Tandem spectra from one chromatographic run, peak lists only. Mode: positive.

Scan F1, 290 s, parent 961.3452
very strong: 371.1020,439.1649 | strong: 383.1020,440.1685,481.1758 | medium: 255.1692,355.1082,372.1052,384.1064,421.1548,441.1707,482.1790 | weak: 343.1082,356.1089,370.0948,373.1107,385.1092,397.1186,413.1124,422.1578,425.1120

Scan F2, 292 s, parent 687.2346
very strong: 207.1008,233.0791,251.0901,435.2370 | strong: 423.1329 | medium: 123.0416,137.0557,208.1043,234.0847,246.0900,252.0945,255.1715,281.1175,299.1270,359.1524,371.1028,377.1347,405.1237,419.1316,424.1358,431.1414,436.2405,437.1501,458.2324,633.2094,651.2148,652.2176,669.2264

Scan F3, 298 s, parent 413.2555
very strong: 207.0644 | medium: 86.0952,114.0894,177.0540,208.0676,255.1690 | weak: 123.0809,123.1168,135.0780,135.1155,142.0830,144.0428,149.0584,261.1120,381.1618

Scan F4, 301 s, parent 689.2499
very strong: 233.0797,251.0906 | strong: 371.1030 | medium: 191.0693,207.1012,234.0833,252.0944,327.1137,355.1058,372.1048,382.0926,383.1016,384.1046,439.1650,451.1656 | weak: 205.0866,209.0797,253.0956,343.1078,367.1047,370.0938,395.0988,397.1158,421.1507,423.1348,440.1667,452.1703

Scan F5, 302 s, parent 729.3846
very strong: 255.1708 | strong: 86.0952,233.0790,251.0899 | medium: 123.0404,137.0536,142.0858,181.0806,195.0964,207.1036,209.0771,237.1110,252.0936,253.1055,255.1187,256.1716,369.1875,381.1871,385.1806,479.1602,727.3606 | weak: 114.0902,151.0746,179.0683,267.1165,295.1139,355.1062,488.2418

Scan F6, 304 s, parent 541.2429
very strong: 123.1154,233.0790 | strong: 151.1109,251.0897,505.2186 | medium: 81.0688,107.0844,123.0391,123.0800,124.1183,137.0565,149.0951,181.0791,205.0842,223.0959,295.1513,301.1387,337.1074,339.0829,353.1010,355.1151,357.0958,371.1164,463.2143,487.2034,489.2263,539.3197,539.3956

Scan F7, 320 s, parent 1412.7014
very strong: 486.2259 | strong: 442.2360,487.2294 | medium: 443.2397,488.2329

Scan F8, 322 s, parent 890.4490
very strong: 563.2657 | strong: 495.2039,564.2681,887.5709,888.5745,890.4496 | medium: 251.0936,370.2147,398.2096,399.2147,442.2358,466.2725,477.1925,478.1995,486.2234,496.2094,525.4122,545.2581,565.2731,768.3528,786.3600,787.3755,804.3853,836.4106,854.4346,855.4253,872.4382,873.4413

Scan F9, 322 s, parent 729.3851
very strong: 255.1695 | medium: 86.0961,225.1381,233.0798,251.0908,256.1716,340.2392 | weak: 142.0854,181.0838,210.1268,252.0955,338.2198,369.2123,442.2343

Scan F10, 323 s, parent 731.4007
very strong: 255.1697 | medium: 86.0957,233.0791,251.0906,256.1723,340.2383 | weak: 114.0897,142.0850,210.1270,225.1374,252.0941

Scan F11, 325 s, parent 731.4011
very strong: 255.1697 | strong: 251.0903 | medium: 86.0956,233.0799,256.1733,301.1409,340.2393,355.1057,383.1013 | weak: 114.0902,142.0845,210.1265,225.1359,234.0854,252.0943,289.1442,327.1119,371.1021,671.2363,731.3995

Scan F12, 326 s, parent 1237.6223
very strong: 255.1700 | medium: 251.0908,256.1741,340.2401,371.1025,439.1645,507.2279 | weak: 86.0979,255.1331,257.1747,383.1026,384.1065,440.1752,481.3141,503.3027,508.2308

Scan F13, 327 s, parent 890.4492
very strong: 563.2642 | strong: 398.2106,564.2685 | medium: 308.1653,370.2152,380.2009,399.2155,477.1891,495.2045,496.2054,545.2546,565.2695,768.3555,769.3548,786.3661,787.3589,836.4178,854.4246,855.4339,872.4427,873.4439,890.4520 | weak: 264.1380,290.1501,371.2221,466.2714,837.4220,874.4445

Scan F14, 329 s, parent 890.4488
very strong: 563.2654 | strong: 398.2106,495.2018,564.2704,890.4520 | medium: 137.0564,251.0917,279.1317,356.1970,370.2144,399.2158,413.1169,456.2507,477.1879,496.2060,499.2426,501.2589,505.2166,545.2706,565.2701,768.3501,769.3580,786.3700,787.3840,854.4326,855.4285,872.4368,873.4454

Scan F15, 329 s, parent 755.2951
very strong: 251.0906 | strong: 233.0800 | medium: 234.0832,252.0938,491.1948,505.2119 | weak: 255.1691,437.1493,503.1983

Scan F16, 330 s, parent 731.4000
very strong: 255.1690 | strong: 86.0951,341.1567 | medium: 123.0395,137.0580,142.0849,183.0629,197.0765,209.0757,233.0797,237.1063,251.0900,253.1070,256.1717,295.1526,339.1399,339.1745,342.1665,343.1328,343.1711,345.1541,346.2704,385.1873,413.1153 | weak: 114.0901,255.1205,265.1019,340.1402

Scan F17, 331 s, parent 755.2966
very strong: 251.0909 | strong: 233.0799 | medium: 234.0836,252.0943,505.2123 | weak: 437.1494,449.1511,503.2983

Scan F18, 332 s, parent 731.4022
very strong: 255.1701 | strong: 86.0956 | medium: 142.0853,233.0805,251.0912,256.1735,340.2393 | weak: 114.0900,210.1271,252.0953,257.1761,341.2427,371.1021,439.1663

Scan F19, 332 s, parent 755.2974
very strong: 251.0912 | strong: 233.0805,503.2996 | medium: 234.0839,252.0944,273.0739,437.1489,504.3024,505.2140 | weak: 419.1392,438.1523,449.1510,461.1486,491.1974,505.3051,506.2180,753.3831

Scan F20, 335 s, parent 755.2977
very strong: 251.0910 | strong: 233.0800 | medium: 234.0851,252.0939,255.1702,283.1323,299.1256,301.1441,319.1537,355.1080,371.1041,382.0981,383.1020,395.1047,423.1347,437.1515,439.1667,451.1651,491.1967,503.3053,505.2111,739.2989 | weak: 123.0395,302.1451,327.1113,384.1018,452.1614,740.3063

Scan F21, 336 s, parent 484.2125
very strong: 348.0868 | strong: 320.0917,349.0894 | medium: 175.0376,231.0278,246.0899,292.0966,302.0825,321.0950,330.0754 | weak: 118.0624,158.0586,274.0839,319.0839,331.0789,332.0922,350.0953,360.0891,416.1512

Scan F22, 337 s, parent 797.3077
very strong: 251.0911 | strong: 233.0799,794.3240 | medium: 123.0403,137.0570,209.0755,234.0872,237.1105,252.0947,255.1691,287.0885,409.2218,436.1431,437.1489,449.1471,473.1543,505.2144,507.2343,527.2097,795.3281 | weak: 123.0770,193.0824,221.1134,343.1530,344.1590,425.2126,437.2157,547.2270

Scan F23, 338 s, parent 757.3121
very strong: 233.0794,251.0910 | strong: 301.1442,355.1056,383.1019,451.1631 | medium: 97.0646,123.0387,184.0717,234.0821,252.0956,255.1702,283.1307,319.1530,327.1093,341.2651,371.1045,382.0917,395.1016,439.1635,452.1633,453.1772,491.1943,505.2121,507.2339,739.3036,740.3007,757.3215

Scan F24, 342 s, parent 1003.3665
very strong: 251.0910 | medium: 233.0804,234.0821,252.0956,489.1808,490.1854,503.1994,513.2178,753.2853 | weak: 123.0403,197.0805,253.1027,273.0738,437.1458,444.1450,471.2249,491.2419,501.2865,502.2875,503.2913,505.2112,514.2158,733.2534,735.2733,736.2740,751.2668,752.2812,754.2762

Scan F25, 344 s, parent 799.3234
very strong: 251.0917 | strong: 233.0804,301.1434,383.1041,451.1650,739.3038 | medium: 123.0406,234.0819,252.0961,283.1318,289.1435,299.1269,302.1468,319.1551,355.1057,367.1071,371.1005,382.0957,395.1039,423.1723,439.1626,452.1715,507.2296,721.2915,740.3045,741.3074,757.3161,758.3168

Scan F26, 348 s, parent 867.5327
very strong: 416.2594 | strong: 417.2618,434.2692 | medium: 266.1533,297.1845,371.2379,374.2494,388.2628,389.2670,398.2484,418.2654,435.2729 | weak: 120.0790,123.0390,137.0569,174.0909,209.0783,251.0889,252.1385,267.1590,269.1918,280.1677,292.1696,325.2033,373.2540,399.2478,399.3098,439.2305

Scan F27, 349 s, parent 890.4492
very strong: 563.2658 | strong: 564.2678 | medium: 398.2112,399.2122,495.2034,545.2540,565.2707,854.4312,855.4344,872.4395,873.4431,890.4459 | weak: 198.1282,247.1471,279.1404,290.1541,370.2144,380.1998,396.1911,496.2078,543.3437,735.3517,786.3647,787.3699,805.3837,836.4198,837.4282,874.4437

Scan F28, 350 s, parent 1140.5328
very strong: 563.2644 | strong: 564.2658,854.4312,872.4413,873.4412 | medium: 251.0915,370.2212,380.2022,398.2127,399.2104,495.1999,496.2014,545.2534,565.2661,786.3677,787.3614,804.3751,836.4141,837.4254,855.4330,856.4420,874.4489,890.4479,891.4473 | weak: 137.0558,290.1532,533.2532,546.2543

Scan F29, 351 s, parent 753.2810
very strong: 251.0908 | strong: 233.0795 | medium: 234.0841,252.0937,503.1974 | weak: 208.0748,489.1799,504.1980

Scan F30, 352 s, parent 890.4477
very strong: 476.2978 | medium: 123.0401,137.0555,197.0781,209.0775,237.1104,255.1194,281.1381,367.1722,398.2093,435.2242,437.2135,438.2453,439.1962,439.2266,441.2111,443.2245,477.2984,478.2987,543.3448,544.3448,561.3489,562.3585,563.2654,564.2669,872.4502 | weak: 267.1231,435.3083

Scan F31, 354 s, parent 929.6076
very strong: 476.2979 | strong: 474.2820,477.2976 | medium: 123.0408,137.0576,181.0813,237.1091,255.1185,406.2722,475.2852,477.3675,478.2999,481.2424 | weak: 153.0504,235.1358,251.1246,271.1134,313.1249,407.2383,407.2717,473.2288,475.2160,475.3365,477.2285,479.2343,480.2176,483.2169,543.3397

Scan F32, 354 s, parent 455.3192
very strong: 149.0945,176.1062,206.0806,248.0915,250.1063 | strong: 136.0747,154.0853,178.1220,179.0689,204.1013,220.0969,222.1118,414.2412 | medium: 107.0482,120.0822,123.0782,137.0553,151.1113,161.0582,175.0742,195.1029,202.0840,207.0840,209.0789,224.0910,237.1086,251.1046,253.1049

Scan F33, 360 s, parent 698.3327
very strong: 251.0892 | strong: 123.0407,209.0781,233.0793,237.1091,292.1644,332.2595,430.2370 | medium: 179.0680,181.0816,193.0813,195.0992,197.0766,207.1012,223.0918,252.0956,253.1029,255.1151,293.1344,307.1507,323.1442,325.1583,333.2636,413.1763,419.3431,448.2506,451.3329,696.3971

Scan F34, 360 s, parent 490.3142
very strong: 490.3140 | strong: 488.3010 | medium: 434.2517,487.3618 | weak: 105.0321,109.1001,123.0777,124.0432,131.0692,159.0798,169.1036,193.0833,197.0863,213.0928,223.0897,241.0927,243.0983,251.1204,277.1414,279.1170,283.1216,289.1053,431.3144,431.3523,432.2312,433.2457,435.2531,488.3648

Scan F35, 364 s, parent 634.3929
very strong: 634.3917 | medium: 123.0405,123.0788,137.0579,163.1110,181.0831,183.0598,195.0969,197.0783,209.0752,219.1095,223.0931,237.1069,251.0894,255.1199,295.1517,307.1500,323.1425,327.1432,329.1606,341.1577,385.1671,573.4590,578.3350,631.4493 | weak: 165.0883,193.0819,311.1776

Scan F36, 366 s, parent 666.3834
very strong: 407.2396 | strong: 251.0912,295.1505,408.2426 | medium: 121.0626,123.0408,137.0571,138.0645,151.0722,165.0869,181.0812,197.0754,209.0766,223.0907,233.0776,237.1111,252.0922,266.1471,280.1620,295.1193,296.1567,309.1683,329.1601,365.1967,409.2481,423.2362,567.3137,663.4691

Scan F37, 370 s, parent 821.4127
very strong: 255.1701 | strong: 226.1462 | medium: 86.0959,227.1484,255.1206,256.1737,551.3257 | weak: 123.0405,137.0576,142.0867,181.0828,197.0744,209.0784,223.0933,225.1364,309.1650,323.1474,340.2384,343.1155,387.1941,399.1967,459.2172,480.3118,552.3267,819.3931,821.4229

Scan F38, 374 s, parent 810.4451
very strong: 211.0858 | strong: 228.0756,438.1574 | medium: 212.0892,229.0794,240.0764,439.1610 | weak: 123.0422,137.0569,181.0842,199.0868,209.0796,223.0942,237.1091,241.0790,417.2072,434.1815

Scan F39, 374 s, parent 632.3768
very strong: 632.3778 | strong: 123.0389,137.0575,209.0783,329.1589,629.4393 | medium: 123.0810,151.0717,165.0517,179.0637,181.0829,183.0625,193.0813,195.0992,197.0733,207.1006,211.0940,223.0921,237.1071,239.1263,255.1207,283.1152,293.1381,295.1510,309.1640,313.1628,353.1243,530.3077

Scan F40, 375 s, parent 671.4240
very strong: 671.4246 | strong: 360.2143,407.2396 | medium: 361.2164,408.2435 | weak: 123.0398,151.0712,251.0915,266.1483,279.1577,362.2193,409.2470,615.3633,616.3635,669.4056

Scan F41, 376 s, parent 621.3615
very strong: 621.3611 | medium: 521.3098 | weak: 123.0408,123.0782,137.0562,181.0833,193.0818,197.0769,209.0765,251.0914,279.1221,323.1513,363.1768,477.9889,491.2292,519.2928,520.2983,522.3104,540.0104,544.2889,545.2873,547.2841,565.2995,566.3048,618.3624,618.4407,619.3659,619.4402

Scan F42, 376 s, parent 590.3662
very strong: 279.1566,590.3672 | strong: 407.2424 | medium: 123.0401,123.0781,123.1148,137.0549,138.0648,139.0729,151.0726,166.0946,177.0890,179.0663,181.0828,193.0833,195.0962,197.0785,209.0783,211.0924,237.1111,255.1207,266.1534,267.1194,280.1581,329.1555,587.4165,588.3562,588.4112

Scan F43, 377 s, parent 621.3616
very strong: 621.3618 | medium: 521.3078 | weak: 113.0596,123.0403,137.0568,179.0676,181.0838,193.0835,197.0821,209.0797,251.0910,255.1221,277.1807,393.9744,415.9735,455.9887,477.9936,519.2963,520.2986,522.3135,540.0065,558.0147,565.2917,566.2897,618.3638,619.3619,619.4377

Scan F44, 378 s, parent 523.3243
very strong: 523.3248 | strong: 521.3096 | weak: 123.0404,123.1163,221.1164,223.0968,237.1095,257.0823,279.1242,331.1498,465.2434,466.2496,467.2581,468.2645

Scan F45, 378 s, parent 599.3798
very strong: 232.1325,276.1238,322.1280 | strong: 230.1169,294.1331,304.1171,546.3061,548.3190 | medium: 123.0401,169.0483,204.1380,231.1188,233.1358,248.1282,260.1273,277.1261,278.1379,295.1382,302.0995,305.1213,323.1339,331.1530,332.1590,378.1921,390.2221,547.3061,596.3829,597.3841

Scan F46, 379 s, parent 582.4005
very strong: 230.1172 | strong: 179.0330,232.1321,276.1230,302.1021 | medium: 151.0373,169.0489,202.1212,203.1061,204.1392,228.1018,231.1205,232.0987,233.1358,248.1278,258.1129,260.0914,274.1076,277.1271,278.1383,294.1337,303.1059,304.1182,320.1136,322.1288,332.1838,376.1753 | weak: 292.1173

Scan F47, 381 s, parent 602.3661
very strong: 602.3661 | medium: 123.0404,195.0966,237.0916,251.1054,279.1031,279.1570,353.1761,546.3040,547.3090,548.3187 | weak: 137.0551,151.0706,179.0683,181.0836,183.0601,239.1263,255.1216,265.1066,267.1210,275.0902,283.1104,307.0985,311.1492,329.1564,339.1439,354.1769,381.1718

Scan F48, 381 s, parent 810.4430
very strong: 211.0860 | strong: 228.0764,438.1561 | medium: 123.0391,137.0568,181.0806,212.0874,229.0793,237.1097,255.1187,295.1505,325.1584,329.1567,407.2417,439.1596,499.3021,507.3303 | weak: 183.0915,195.0957,199.0869,209.0768,240.0797,253.1027,267.1190,309.1304,327.1417,360.2177,523.3259

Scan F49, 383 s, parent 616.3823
very strong: 616.3821 | medium: 560.3194 | weak: 123.0406,123.0794,137.0563,336.1412,486.2441,504.2566,561.3227,562.3328,563.3411

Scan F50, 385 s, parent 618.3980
very strong: 618.3982 | strong: 616.3834 | medium: 562.3361 | weak: 123.0407,181.0831,279.1598,295.0984,329.1585,369.1720,488.2577,506.2734,560.3203,561.3219,563.3388

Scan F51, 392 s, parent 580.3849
very strong: 580.3853 | strong: 404.2439 | medium: 97.0640,123.0409,137.0563,193.0816,195.0951,197.0778,202.1221,209.0780,223.0934,237.1104,246.1120,274.1071,295.1501,302.1745,304.1915,305.1709,307.1511,330.1705,348.1812,362.2331,376.2473,405.2478,422.2578,478.3187,479.3213,524.3191

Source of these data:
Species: Aspergillus terreus
Mass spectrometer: impact HD
Preparation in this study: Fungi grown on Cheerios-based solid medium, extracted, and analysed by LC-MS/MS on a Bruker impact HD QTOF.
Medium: Cheerios-based medium
Material: fungal culture extract
Dataset: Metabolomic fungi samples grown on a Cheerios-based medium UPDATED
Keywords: Metabolomic, fungi, Microbes, Cheerios
Accession: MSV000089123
